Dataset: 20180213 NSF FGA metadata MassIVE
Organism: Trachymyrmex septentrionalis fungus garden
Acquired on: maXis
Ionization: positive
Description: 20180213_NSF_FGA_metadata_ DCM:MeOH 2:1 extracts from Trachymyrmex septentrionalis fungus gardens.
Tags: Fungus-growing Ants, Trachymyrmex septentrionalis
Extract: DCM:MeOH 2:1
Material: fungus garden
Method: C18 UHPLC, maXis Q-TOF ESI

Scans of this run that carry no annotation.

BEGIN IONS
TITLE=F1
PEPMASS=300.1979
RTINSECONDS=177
101.0238 15
102.0893 37
115.0431 12
116.0765 17
123.1157 20
143.1169 22
153.1160 17
158.0186 12
175.0188 12
183.1520 12
183.1690 15
197.1220 14
200.1450 13
202.1053 100
208.0899 13
211.0886 17
213.0745 16
216.1239 37
238.1860 13
239.0866 20
283.0727 14
284.1000 12
END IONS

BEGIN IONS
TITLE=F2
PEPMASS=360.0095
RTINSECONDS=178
110.0694 14
112.1135 17
120.0795 40
129.1032 16
137.0343 23
155.1221 27
156.0943 15
156.1177 14
167.0312 30
175.0800 17
185.1290 31
201.1186 38
212.1047 20
213.1231 100
217.1323 30
235.1119 16
265.1109 14
279.0258 19
288.1926 14
301.0884 30
318.0445 16
319.0893 28
END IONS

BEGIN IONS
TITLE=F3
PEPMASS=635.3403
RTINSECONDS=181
126.0546 9
167.1205 10
181.0958 16
195.1122 12
197.1365 5
199.1046 6
208.1095 9
209.0941 16
211.1406 8
211.1634 5
216.1223 11
217.1176 63
218.1242 9
227.1346 6
296.1598 16
314.1705 100
315.1733 16
322.1742 6
326.2019 6
333.0957 6
433.0854 5
475.2159 6
END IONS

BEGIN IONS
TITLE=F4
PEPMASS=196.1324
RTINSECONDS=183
107.0502 12
109.0644 100
109.1024 19
117.0683 5
119.0584 12
119.0879 11
135.0460 19
136.1103 24
137.0977 25
148.9909 6
149.0886 8
154.1269 31
169.1297 6
178.1300 7
181.0794 8
183.0669 9
END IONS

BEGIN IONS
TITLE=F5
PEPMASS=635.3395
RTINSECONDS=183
159.0782 5
179.1212 5
199.1155 6
199.1631 7
211.1430 8
213.1279 5
217.1192 55
219.1330 5
230.1521 6
258.1145 5
296.1604 5
314.1711 100
315.1765 15
316.1608 7
385.2556 6
419.2311 7
420.2470 6
427.2764 5
428.2608 6
464.7051 5
513.2587 5
546.2174 6
END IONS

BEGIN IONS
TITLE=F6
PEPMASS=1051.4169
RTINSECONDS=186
283.0736 7
301.0839 11
319.0547 49
319.0935 14
320.0586 8
321.0473 15
337.0630 100
338.0647 14
339.0544 33
443.0982 4
493.1441 5
527.1968 69
528.1994 19
529.1952 6
563.1779 83
564.1848 27
565.1077 5
565.1743 36
566.1740 11
567.3510 7
682.0986 5
811.2653 5
END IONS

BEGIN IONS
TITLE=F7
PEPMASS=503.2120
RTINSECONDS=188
102.0538 13
130.0479 10
133.0882 11
152.0753 11
166.0954 14
167.0790 21
181.0664 12
186.1722 11
195.0703 12
217.1337 12
229.0953 11
232.1057 14
241.0784 14
243.1180 14
249.0995 10
263.0268 13
263.1364 100
292.0864 11
399.6931 17
415.0592 14
463.7052 14
498.2351 14
END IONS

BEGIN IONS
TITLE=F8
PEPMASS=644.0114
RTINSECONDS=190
120.0797 18
136.0705 24
166.0498 20
167.0239 20
183.1064 22
215.1356 18
226.9057 18
239.0860 18
281.0056 22
290.9778 18
316.1315 18
405.0475 18
433.6852 19
455.2377 23
471.7111 18
496.9760 20
535.1171 19
539.2521 21
558.2741 19
572.7648 19
602.0297 100
619.9633 22
END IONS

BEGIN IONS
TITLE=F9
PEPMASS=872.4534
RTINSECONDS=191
129.0772 9
129.0987 21
248.0165 8
297.1892 21
347.2228 10
410.2713 17
410.7485 9
446.2884 8
515.3198 29
516.3081 9
537.8375 10
540.2051 10
558.2214 8
612.4017 8
670.7256 13
690.6739 8
811.9158 8
819.9016 9
820.9197 14
821.4426 9
863.4993 9
872.4450 100
END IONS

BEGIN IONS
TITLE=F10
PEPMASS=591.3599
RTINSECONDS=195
129.0649 24
133.0853 62
162.0974 25
177.1014 20
235.0663 25
236.1162 20
237.1197 26
267.0865 25
287.1746 20
294.0776 23
315.1617 20
322.1375 24
326.3471 25
327.2354 20
332.1688 28
350.2004 30
359.1493 19
360.1094 24
378.1966 22
392.1378 32
447.2180 22
477.1956 100
END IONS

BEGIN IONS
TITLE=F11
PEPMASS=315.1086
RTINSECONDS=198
142.0526 14
143.0746 11
158.0658 10
159.0927 100
159.1131 20
160.0848 10
173.1094 12
176.0947 12
184.0864 73
189.1039 9
209.0720 11
211.1478 9
212.0782 10
216.1161 9
217.1122 10
232.0084 11
240.0743 28
258.0929 33
258.1436 9
273.0635 10
283.0991 27
315.1129 62
END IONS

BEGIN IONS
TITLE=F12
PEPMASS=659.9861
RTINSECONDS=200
139.0772 11
146.1585 12
147.0168 11
213.1284 11
233.0371 11
233.1281 13
245.0890 10
284.1345 11
286.1459 18
302.9987 10
330.1211 10
331.9522 10
340.1517 13
356.1453 12
436.6743 12
468.8042 10
471.2770 11
538.0287 10
562.0027 12
657.3691 100
658.3649 44
658.4052 29
END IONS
